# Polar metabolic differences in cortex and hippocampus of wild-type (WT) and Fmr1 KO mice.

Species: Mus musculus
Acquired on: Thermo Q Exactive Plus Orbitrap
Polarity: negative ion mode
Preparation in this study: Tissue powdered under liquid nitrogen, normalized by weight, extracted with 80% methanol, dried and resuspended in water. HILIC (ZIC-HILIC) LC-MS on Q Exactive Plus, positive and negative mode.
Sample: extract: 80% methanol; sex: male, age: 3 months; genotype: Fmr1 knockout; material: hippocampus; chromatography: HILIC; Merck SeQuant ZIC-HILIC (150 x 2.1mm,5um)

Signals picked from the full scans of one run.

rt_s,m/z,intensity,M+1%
621,150.041,3.6e4,-
621,666.142,2.3e5,-
621,380.015,1.1e5,-
621,511.105,3.5e4,-
622,151.037,2.9e5,19
622,200.056,1.1e5,-
622,425.081,8.3e4,27
622,195.991,5.8e4,-
623,688.123,4.6e4,-
623,303.112,3.2e4,-
624,622.081,1.1e5,-
624,569.239,1.0e5,35
624,120.055,7.6e4,-
624,80.964,7.5e4,-
624,356.387,7.3e4,-
624,134.035,5.7e4,-
624,105.045,5.2e4,-
624,118.040,5.0e4,-
624,667.145,5.0e4,-
624,121.518,4.6e4,-
624,500.083,4.5e4,-
624,157.051,4.4e4,-
624,259.094,4.0e4,-
624,381.061,4.0e4,-
624,423.065,3.9e4,-
624,162.066,3.5e4,-
624,103.039,3.3e4,-
624,548.044,4.9e4,-
625,107.035,2.9e5,-
625,130.032,2.4e5,-
625,109.039,2.2e5,-
625,145.051,1.5e5,-
625,83.024,1.2e5,-
625,91.029,8.3e4,-
625,148.051,7.7e4,-
625,122.035,7.4e4,-
625,136.051,7.4e4,-
625,163.061,7.3e4,-
625,121.051,6.7e4,-
625,92.024,6.6e4,-
625,244.046,6.3e4,-
625,186.989,6.3e4,-
625,81.044,6.2e4,-
625,150.066,5.6e4,-
625,124.050,5.3e4,-
625,133.051,5.2e4,-
625,147.067,5.2e4,-
625,186.078,4.7e4,-
625,95.024,4.7e4,-
625,93.008,3.8e4,-
625,318.094,3.8e4,-
625,325.053,3.3e4,-
625,507.140,3.7e4,-
627,156.066,5.3e4,-
627,356.722,3.2e4,-
627,346.056,2.5e5,-
627,428.098,7.3e4,-
627,536.086,6.1e4,-
628,325.065,2.2e5,-
628,370.978,9.9e4,-
628,80.964,7.4e4,-
628,155.045,7.3e4,-
628,744.085,7.2e4,-
628,459.066,4.4e4,-
628,105.018,3.4e4,-
628,623.082,3.5e4,-
628,602.247,3.3e4,-
630,125.023,2.5e5,-
630,535.586,1.4e5,-
630,254.991,1.2e5,-
630,155.107,4.0e4,-
630,502.984,3.4e4,-
630,423.042,9.7e4,13
630,513.022,6.7e4,-
630,585.096,3.5e4,-
631,445.014,1.4e5,-
631,402.011,1.1e5,-
631,371.538,7.9e4,31
631,565.119,6.5e4,-
631,629.157,3.7e4,-
631,593.159,3.6e4,-
631,276.092,4.9e4,-
632,545.103,2.5e5,23
632,206.038,1.0e5,22
632,198.917,3.9e4,-
634,378.981,7.0e4,-
634,332.532,5.5e4,-
634,166.065,3.5e4,-
635,475.061,6.7e4,12
635,416.966,6.2e4,-
635,501.042,5.3e4,-
635,189.131,4.2e4,-
635,199.133,3.7e4,-
635,152.926,3.2e4,-
636,340.940,3.8e4,-
636,402.080,3.2e4,-
637,243.062,6.1e4,-
637,314.880,5.1e4,-
637,549.098,4.3e4,28
637,122.035,3.7e4,-
